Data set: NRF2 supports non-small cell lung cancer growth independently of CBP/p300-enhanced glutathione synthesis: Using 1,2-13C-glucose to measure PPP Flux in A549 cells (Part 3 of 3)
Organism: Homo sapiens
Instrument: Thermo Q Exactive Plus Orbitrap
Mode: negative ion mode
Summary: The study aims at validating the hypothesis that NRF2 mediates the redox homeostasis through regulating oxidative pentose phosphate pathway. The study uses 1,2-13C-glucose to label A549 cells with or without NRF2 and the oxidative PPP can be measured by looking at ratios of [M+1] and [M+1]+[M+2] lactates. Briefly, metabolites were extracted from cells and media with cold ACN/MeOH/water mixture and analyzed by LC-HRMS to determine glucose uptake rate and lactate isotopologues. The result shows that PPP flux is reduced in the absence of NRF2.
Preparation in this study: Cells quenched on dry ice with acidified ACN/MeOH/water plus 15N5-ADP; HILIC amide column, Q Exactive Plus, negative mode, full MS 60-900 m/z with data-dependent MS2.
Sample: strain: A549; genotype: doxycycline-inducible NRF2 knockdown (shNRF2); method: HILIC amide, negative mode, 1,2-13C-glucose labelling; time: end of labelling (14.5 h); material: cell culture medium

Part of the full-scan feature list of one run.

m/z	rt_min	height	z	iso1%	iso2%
416.413	4.52	1.6e5	3	80	-
213.982	4.52	8.7e4	-	-	-
362.399	4.52	2.0e5	-	-	-
376.406	4.52	1.7e5	-	-	-
361.020	4.52	1.7e5	-	-	-
248.963	4.52	1.4e5	-	-	-
433.068	4.52	8.6e4	-	-	-
225.186	4.52	8.1e4	-	-	-
120.522	4.52	4.8e5	-	-	-
135.970	4.52	3.7e5	-	-	-
364.549	4.52	2.2e5	-	-	-
573.105	4.52	1.4e5	-	-	-
169.877	4.53	3.0e5	-	-	-
103.002	4.53	1.4e5	-	-	-
143.020	4.53	1.9e5	-	-	-
362.733	4.54	2.1e5	-	-	-
141.071	4.54	1.1e5	-	-	-
116.933	4.54	4.4e5	-	-	-
178.972	4.54	3.0e5	-	-	-
169.877	4.54	2.4e5	-	-	-
372.068	4.54	1.9e5	2	49	-
424.582	4.54	7.7e4	-	-	-
141.010	4.55	1.5e5	-	-	-
60.001	4.55	1.8e5	-	-	-
256.236	4.55	1.4e5	-	-	-
242.362	4.55	9.1e4	-	-	-
78.958	4.56	6.3e5	-	-	-
358.944	4.56	8.2e4	-	-	-
269.212	4.56	7.6e4	-	-	-
125.899	4.57	2.5e5	-	-	-
573.606	4.57	8.3e4	-	-	-
125.042	4.58	6.7e5	-	-	-
116.933	4.58	4.4e5	-	-	-
130.991	4.58	2.0e5	-	-	-
371.727	4.58	9.2e4	-	-	-
339.327	4.58	7.2e4	-	-	-
312.023	4.58	8.7e4	-	-	-
60.019	4.59	2.3e5	-	-	-
72.992	4.59	1.7e5	-	-	-
381.881	4.59	8.9e4	-	-	-
125.899	4.59	2.7e5	-	-	-
343.059	4.59	2.2e5	-	-	-
189.040	4.59	1.0e5	-	-	-
216.928	4.59	9.2e4	-	-	-
141.069	4.60	1.0e5	-	-	-
250.361	4.60	6.4e5	-	-	-
407.416	4.60	9.7e4	-	-	-
61.971	4.61	2.3e5	-	-	-
184.380	4.61	1.2e5	-	-	-
368.058	4.61	8.7e4	-	-	-
122.023	4.61	7.5e4	-	-	-
376.045	4.61	8.2e5	-	-	-
356.049	4.61	4.5e5	1	16	-
243.702	4.61	2.8e5	-	-	-
176.842	4.61	9.6e4	-	-	-
237.030	4.61	4.4e5	3	52	-
250.695	4.61	3.2e5	3	34	-
217.011	4.61	1.7e5	-	-	-
321.064	4.61	1.4e5	2	32	-
407.081	4.61	1.3e5	-	-	-
387.037	4.61	9.4e4	-	-	-
544.102	4.61	7.4e4	-	-	-
295.353	4.61	7.3e4	-	-	-
576.596	4.62	8.4e4	-	-	-
244.357	4.63	1.8e5	3	40	-
269.026	4.63	1.6e5	-	-	-
213.706	4.63	1.3e5	-	-	-
117.927	4.63	8.8e5	-	-	-
565.605	4.63	4.0e5	1	29	-
125.899	4.63	2.4e5	-	-	-
384.396	4.63	2.1e5	-	-	-
141.010	4.63	1.2e5	-	-	-
209.040	4.63	9.6e4	-	-	-
141.011	4.63	7.9e4	-	-	-
391.389	4.63	7.2e4	-	-	-
121.028	4.64	6.1e5	-	-	-
377.069	4.64	5.4e5	3	39	-
376.547	4.64	3.7e5	2	31	-
228.370	4.64	2.6e5	-	-	-
366.558	4.64	1.8e5	-	-	-
199.043	4.64	1.0e5	-	-	-
123.901	4.64	7.2e5	-	-	-
249.100	4.64	1.1e5	-	-	-
121.040	4.64	8.1e4	-	-	-
343.561	4.64	7.7e4	-	-	-
504.759	4.64	7.2e4	-	-	-
248.986	4.65	1.6e5	-	-	-
222.366	4.65	8.0e4	-	-	-
368.058	4.65	7.1e4	-	-	-
376.734	4.65	8.5e5	1	9	-
311.020	4.65	3.9e5	-	-	-
125.899	4.65	3.2e5	-	-	-
122.023	4.65	8.6e4	-	-	-
566.106	4.66	2.4e5	-	-	-
384.061	4.66	2.7e5	-	-	-
295.018	4.66	1.1e5	-	-	-
117.927	4.67	8.6e5	1	12	-
378.814	4.67	9.1e4	-	-	-
383.881	4.67	8.3e4	-	-	-
137.985	4.68	7.7e4	-	-	-
172.960	4.69	9.8e4	-	-	-
387.036	4.69	7.5e4	-	-	-
277.074	4.69	1.3e5	-	-	-
228.704	4.69	1.1e5	-	-	-
134.864	4.69	8.6e4	-	-	-
174.946	4.70	5.0e5	-	-	-
116.933	4.70	4.4e5	-	-	-
372.559	4.70	2.8e5	2	47	-
125.899	4.70	2.5e5	-	-	-
325.184	4.70	1.3e5	-	-	-
169.877	4.70	2.5e5	-	-	-
276.941	4.70	1.2e5	-	-	-
210.900	4.70	7.2e4	-	-	-
166.022	4.70	2.3e5	-	-	-
378.564	4.70	1.3e5	-	-	-
362.071	4.70	7.6e4	-	-	-
272.883	4.71	1.1e6	-	-	-
254.959	4.71	2.3e5	-	-	-
376.390	4.71	1.3e5	-	-	-
143.020	4.71	1.1e5	-	-	-
282.299	4.71	1.0e5	-	-	-
198.983	4.71	8.6e4	-	-	-
141.022	4.71	1.2e5	-	-	-
370.869	4.71	8.5e4	-	-	-
337.906	4.72	3.4e5	-	-	-
125.899	4.72	2.6e5	-	-	-
155.063	4.72	7.7e4	-	-	-
169.874	4.72	7.6e4	-	-	-
123.901	4.73	7.4e5	-	-	-
125.899	4.73	2.2e5	-	-	-
120.021	4.74	8.9e5	-	-	-
515.762	4.74	7.7e4	-	-	-
116.933	4.75	4.7e5	-	-	-
274.881	4.75	1.2e5	-	-	-
248.987	4.76	1.4e5	-	-	-
142.016	4.76	6.9e5	-	-	-
284.920	4.76	7.7e4	-	-	-
125.899	4.77	3.0e5	-	-	-
136.891	4.77	8.9e4	-	-	-
269.026	4.77	7.2e4	-	-	-
248.846	4.78	1.0e5	-	-	-
154.938	4.78	8.0e4	-	-	-
239.201	4.78	7.6e4	-	-	-
123.901	4.78	7.2e5	-	-	-
116.886	4.78	7.2e4	-	-	-
566.598	4.78	2.3e5	-	-	-
391.717	4.78	1.2e5	-	-	-
194.946	4.78	8.6e4	-	-	-
216.992	4.79	7.3e4	-	-	-
377.731	4.79	4.9e5	-	-	-
141.070	4.79	7.1e4	-	-	-
384.724	4.80	3.4e5	-	-	-
382.066	4.80	2.1e5	3	52	-
510.763	4.80	1.2e5	-	-	-
505.088	4.80	1.1e5	-	-	-
129.018	4.80	1.1e5	-	-	-
288.040	4.80	2.9e5	-	-	-
314.930	4.80	2.8e5	-	-	-
169.877	4.80	2.2e5	-	-	-
288.291	4.80	1.9e5	-	-	-
143.020	4.80	1.2e5	-	-	-
271.547	4.80	7.8e4	-	-	-
127.039	4.80	7.5e4	-	-	-
282.795	4.81	3.0e5	-	-	-
282.545	4.81	4.1e5	-	-	-
292.034	4.82	7.9e4	-	-	-
382.820	4.82	1.6e5	-	-	-
117.927	4.83	9.6e5	-	-	-
136.990	4.83	3.8e5	-	-	-
378.814	4.83	7.7e4	-	-	-
209.040	4.83	7.6e4	-	-	-
297.153	4.83	7.4e4	-	-	-
123.901	4.84	7.8e5	-	-	-
210.931	4.84	4.4e5	-	-	-
192.911	4.84	3.3e5	-	-	-
125.899	4.84	2.9e5	-	-	-
288.542	4.84	8.5e4	-	-	-
384.389	4.84	4.9e5	-	-	-
350.860	4.84	2.0e5	-	-	-
389.713	4.84	1.1e5	-	-	-
249.100	4.84	9.7e4	-	-	-
379.065	4.84	8.1e4	-	-	-
270.889	4.84	7.7e4	-	-	-
154.995	4.84	7.1e4	-	-	-
566.096	4.85	3.2e5	1	35	-
60.019	4.85	2.8e5	-	-	-
124.990	4.85	9.0e4	-	-	-
293.536	4.85	7.8e4	-	-	-
428.838	4.85	7.5e4	-	-	-
141.010	4.85	8.2e4	-	-	-
99.924	4.86	1.3e5	-	-	-
516.097	4.86	7.3e4	-	-	-
385.058	4.87	1.7e5	-	-	-
155.006	4.87	7.2e4	-	-	-
195.905	4.87	9.1e5	-	-	-
378.065	4.87	2.3e5	-	-	-
134.894	4.87	1.7e5	-	-	-
132.867	4.87	1.1e5	-	-	-
355.081	4.87	7.8e4	-	-	-
133.013	4.88	2.1e5	-	-	-
141.070	4.88	9.0e4	-	-	-
85.998	4.90	1.2e5	-	-	-
379.065	4.90	9.9e4	-	-	-
248.849	4.90	7.5e4	-	-	-
196.903	4.91	2.6e5	-	-	-
273.883	4.91	2.6e5	-	-	-
505.421	4.91	7.9e4	-	-	-
283.538	4.91	7.6e4	-	-	-
117.927	4.91	1.0e6	-	-	-
236.953	4.91	8.8e5	-	-	-
237.364	4.91	1.0e5	-	-	-
155.063	4.92	8.0e4	-	-	-
114.933	4.95	4.4e5	-	-	-
125.899	4.95	3.1e5	-	-	-
155.007	4.95	8.4e4	-	-	-
112.954	4.96	3.5e5	-	-	-
60.019	4.96	2.2e5	-	-	-
60.001	4.96	1.8e5	-	-	-
140.962	4.96	7.5e4	-	-	-
173.003	4.97	1.9e5	-	-	-
248.846	4.97	8.7e4	-	-	-
115.039	4.97	5.0e5	-	-	-
216.992	4.97	7.1e4	-	-	-
95.951	4.98	4.1e5	-	-	-
105.988	4.98	8.6e4	-	-	-
391.717	4.98	8.1e4	-	-	-
183.138	4.98	7.3e4	-	-	-
91.030	4.98	7.1e4	-	-	-
117.927	4.99	9.4e5	-	-	-
116.933	4.99	4.8e5	-	-	-
141.022	4.99	7.7e4	-	-	-
142.016	5.00	3.8e5	-	-	-
378.564	5.00	7.7e4	-	-	-
288.542	5.00	8.2e4	-	-	-
116.933	5.01	4.9e5	-	-	-
383.819	5.01	8.5e4	-	-	-
196.909	5.01	9.1e4	-	-	-
155.005	5.02	1.6e5	-	-	-
233.924	5.02	1.1e5	-	-	-
279.997	5.02	9.1e4	-	-	-
394.057	5.03	8.7e4	-	-	-
288.542	5.03	9.9e4	-	-	-
141.070	5.04	8.0e4	-	-	-
116.968	5.04	7.8e4	-	-	-
376.734	5.04	2.2e5	-	-	-
391.908	5.04	2.1e5	-	-	-
372.069	5.04	8.1e4	-	-	-
306.252	5.04	8.5e4	-	-	-
407.082	5.05	9.7e4	-	-	-
371.393	5.05	7.6e4	-	-	-
288.909	5.05	1.2e5	-	-	-
112.954	5.06	4.1e5	-	-	-
511.759	5.06	1.2e5	-	-	-
388.812	5.06	1.2e5	-	-	-
155.007	5.06	9.4e4	-	-	-
356.551	5.07	7.4e4	-	-	-
142.015	5.07	3.2e5	-	-	-
255.196	5.07	7.5e4	-	-	-
94.979	5.08	1.0e6	1	7	-
116.933	5.08	5.2e5	-	-	-
383.066	5.08	3.3e5	-	-	-
61.019	5.08	2.0e5	-	-	-
362.399	5.08	9.8e4	-	-	-
383.317	5.08	3.0e5	-	-	-
292.891	5.08	1.3e5	-	-	-
249.098	5.08	9.3e4	-	-	-
155.062	5.08	8.0e4	-	-	-
113.023	5.08	7.8e4	-	-	-
208.934	5.09	1.1e6	-	-	-
511.425	5.09	2.3e5	-	-	-
120.021	5.09	3.0e5	-	-	-
60.019	5.09	2.2e5	-	-	-
224.877	5.09	9.6e4	-	-	-
99.924	5.09	9.0e4	-	-	-
125.899	5.10	3.2e5	-	-	-
250.981	5.10	2.1e5	-	-	-
388.562	5.10	1.6e5	-	-	-
234.921	5.10	9.5e4	-	-	-
197.997	5.10	7.2e4	-	-	-
511.091	5.10	2.1e5	-	-	-
518.419	5.10	7.8e4	-	-	-
392.908	5.10	7.3e4	-	-	-
288.291	5.11	1.0e5	-	-	-
383.568	5.12	2.0e5	-	-	-
161.913	5.12	8.9e4	-	-	-
99.924	5.12	1.0e5	-	-	-
228.370	5.13	8.7e4	-	-	-
137.939	5.13	2.0e5	-	-	-
117.927	5.13	9.3e5	-	-	-
311.169	5.13	1.6e5	-	-	-
155.007	5.13	9.8e4	-	-	-
382.820	5.13	8.7e4	-	-	-
154.938	5.13	7.8e4	-	-	-
232.924	5.14	6.3e5	-	-	-
116.933	5.14	4.6e5	-	-	-
286.912	5.14	2.6e5	-	-	-
100.003	5.14	1.0e5	-	-	-
248.846	5.14	8.7e4	-	-	-
175.000	5.14	8.1e4	-	-	-
110.035	5.14	7.2e4	-	-	-
123.901	5.15	8.0e5	-	-	-
389.063	5.15	7.9e4	-	-	-
217.011	5.15	1.4e5	-	-	-
141.022	5.15	7.5e4	-	-	-
456.995	5.17	1.2e5	-	-	-
295.920	5.17	1.2e5	-	-	-
155.064	5.17	7.5e4	-	-	-
135.944	5.18	4.5e5	-	-	-
209.934	5.18	1.3e5	-	-	-
123.901	5.19	8.1e5	-	-	-
310.902	5.20	2.2e5	-	-	-
126.055	5.20	8.4e4	-	-	-
197.154	5.20	7.2e4	-	-	-
518.752	5.20	7.1e4	-	-	-
116.933	5.21	4.9e5	-	-	-
142.016	5.21	2.6e5	-	-	-
315.928	5.21	1.6e5	-	-	-
76.969	5.21	1.1e5	-	-	-
125.899	5.22	2.8e5	-	-	-
133.013	5.22	2.0e5	-	-	-
123.055	5.22	1.1e5	-	-	-
120.021	5.23	2.1e5	-	-	-
200.023	5.23	1.2e5	-	-	-
169.122	5.23	7.3e4	-	-	-
60.031	5.24	1.6e5	-	-	-
155.063	5.24	8.4e4	-	-	-
249.101	5.24	7.9e4	-	-	-
134.864	5.25	7.5e4	-	-	-
130.956	5.26	9.5e4	-	-	-
137.026	5.26	8.4e4	-	-	-
116.933	5.27	5.2e5	-	-	-
248.963	5.27	9.5e4	-	-	-
135.944	5.27	4.2e5	-	-	-
140.962	5.27	7.2e4	-	-	-
117.927	5.28	8.6e5	-	-	-
222.968	5.28	8.4e4	-	-	-
248.847	5.28	8.0e4	-	-	-
136.990	5.28	4.1e5	-	-	-
120.021	5.28	2.2e5	-	-	-
154.938	5.28	8.5e4	-	-	-
161.045	5.29	9.3e4	-	-	-
116.933	5.29	4.5e5	-	-	-
355.978	5.30	2.3e5	-	-	-
155.064	5.30	8.5e4	-	-	-
63.991	5.30	1.9e5	-	-	-
155.006	5.30	7.7e4	-	-	-
125.899	5.31	2.7e5	-	-	-
249.100	5.31	7.9e4	-	-	-
313.931	5.32	1.2e6	-	-	-
132.922	5.32	1.8e5	-	-	-
303.013	5.32	1.4e5	-	-	-
154.994	5.32	1.3e5	-	-	-
110.024	5.32	7.1e4	-	-	-
60.001	5.33	1.4e5	-	-	-
327.087	5.34	1.3e5	-	-	-
62.984	5.34	1.1e5	-	-	-
120.021	5.35	1.9e5	-	-	-
169.873	5.35	7.8e4	-	-	-
116.933	5.35	4.4e5	-	-	-
248.985	5.35	9.5e4	-	-	-
94.979	5.36	1.0e6	-	-	-
155.063	5.36	8.3e4	-	-	-
135.944	5.37	4.6e5	-	-	-
116.933	5.37	4.3e5	-	-	-
120.021	5.37	1.6e5	-	-	-
125.899	5.38	2.9e5	-	-	-
144.066	5.39	8.1e4	-	-	-
136.990	5.40	3.8e5	-	-	-
154.938	5.40	8.7e4	-	-	-
123.901	5.40	8.0e5	-	-	-
354.086	5.40	1.1e5	-	-	-
325.967	5.40	9.3e4	-	-	-
382.820	5.40	1.0e5	-	-	-
126.904	5.40	8.8e4	-	-	-
120.021	5.42	1.9e5	-	-	-
94.979	5.42	1.1e6	1	4	-
125.899	5.42	3.0e5	-	-	-
155.063	5.42	7.5e4	-	-	-
249.102	5.42	7.1e4	-	-	-
248.987	5.43	9.8e4	-	-	-
237.957	5.43	8.4e4	-	-	-
136.990	5.43	3.8e5	-	-	-
252.978	5.43	1.1e5	-	-	-
165.021	5.43	7.5e4	-	-	-
123.901	5.44	8.2e5	-	-	-
217.013	5.44	1.1e5	-	-	-
336.899	5.44	7.3e4	-	-	-
220.971	5.44	1.7e5	-	-	-
383.568	5.44	1.5e5	-	-	-
278.000	5.45	9.5e5	-	-	-
78.958	5.45	3.6e5	-	-	-
120.021	5.45	1.7e5	-	-	-
237.950	5.47	2.0e5	-	-	-
117.927	5.48	8.0e5	-	-	-
116.933	5.48	4.9e5	-	-	-
282.795	5.48	1.1e5	-	-	-
60.019	5.48	2.3e5	-	-	-
125.899	5.49	2.9e5	-	-	-
120.021	5.49	1.3e5	-	-	-
125.899	5.50	2.9e5	-	-	-
